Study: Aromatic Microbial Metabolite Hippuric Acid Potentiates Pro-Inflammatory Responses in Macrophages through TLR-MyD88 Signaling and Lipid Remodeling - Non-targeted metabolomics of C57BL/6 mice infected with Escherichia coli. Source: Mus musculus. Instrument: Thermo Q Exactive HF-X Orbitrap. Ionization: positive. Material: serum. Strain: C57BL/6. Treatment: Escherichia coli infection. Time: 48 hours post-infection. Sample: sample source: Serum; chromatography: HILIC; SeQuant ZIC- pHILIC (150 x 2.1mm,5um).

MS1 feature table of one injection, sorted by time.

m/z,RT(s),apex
130.0504,165,6.7e5
168.0756,165,6.0e5
190.0869,165,5.0e5
207.1751,165,4.3e5
219.1347,165,3.1e5
243.0983,166,3.4e6
99.0444,166,1.1e6
274.2019,166,8.9e5
177.0876,166,8.2e5
117.0550,166,7.5e5
81.0338,166,7.1e5
548.2032,166,6.3e5
167.0933,166,5.5e5
143.1071,166,4.8e5
193.1230,166,3.4e5
228.2328,166,3.1e5
174.0767,166,3.0e5
169.0613,168,4.4e6
116.0710,168,1.0e6
332.2438,168,9.3e5
115.0506,168,5.6e5
496.3122,168,5.6e5
524.3972,168,4.8e5
231.0440,168,3.7e5
529.2556,168,2.7e5
738.4055,169,1.4e6
530.2945,169,1.2e6
248.0707,169,4.2e5
257.1503,169,3.1e5
253.1189,169,3.0e5
151.0871,169,2.9e5
105.0339,169,2.9e5
248.1685,170,2.6e6
231.1420,170,7.3e5
226.1444,170,3.1e5
169.0613,171,6.6e6
114.0917,171,4.5e6
496.3217,171,1.5e6
269.1390,171,6.6e5
222.0800,171,3.7e5
153.1278,171,2.9e5
210.0438,171,2.7e5
158.0817,172,1.0e6
109.0322,172,3.9e5
125.0713,172,3.5e5
496.3241,173,1.1e6
171.1133,174,4.3e6
88.0396,174,3.5e5
99.0808,174,2.9e5
380.2569,175,3.2e6
366.1685,175,4.7e5
136.0622,175,4.5e5
105.1107,175,2.9e5
250.0941,176,6.2e6
233.0927,176,1.0e6
218.1110,176,3.0e5
264.2692,178,7.9e5
279.1346,178,4.8e5
496.3687,178,4.3e5
206.0818,179,4.4e6
114.0918,179,4.1e6
378.2412,179,4.8e5
249.1856,179,4.0e5
55.1485,180,2.4e6
160.0973,180,1.7e6
151.0620,180,5.5e5
524.3487,180,3.4e5
160.0762,180,3.1e5
100.0760,181,2.3e6
223.1083,182,3.4e5
168.0694,182,3.3e5
124.0874,182,3.0e5
202.1879,182,3.0e5
114.0917,183,4.6e6
212.1032,183,4.3e6
142.0867,183,1.0e6
382.2725,183,7.1e5
202.1782,183,6.6e5
236.1135,183,2.7e5
302.1241,184,6.6e5
182.0488,184,3.8e5
258.1706,184,3.3e5
102.0553,185,4.5e5
325.3585,185,3.3e5
75.0556,185,2.7e5
496.3074,185,2.7e5
55.1482,187,3.9e6
190.1080,187,3.3e6
55.1484,187,2.5e6
217.1189,187,9.8e5
574.3183,187,3.6e5
304.2126,188,6.0e5
164.0923,188,4.7e5
186.1494,189,2.7e5
355.1606,190,2.9e5
190.1080,191,3.6e6
176.0381,191,4.9e5
213.0954,192,4.3e5
114.0918,193,4.5e6
88.0760,193,3.1e6
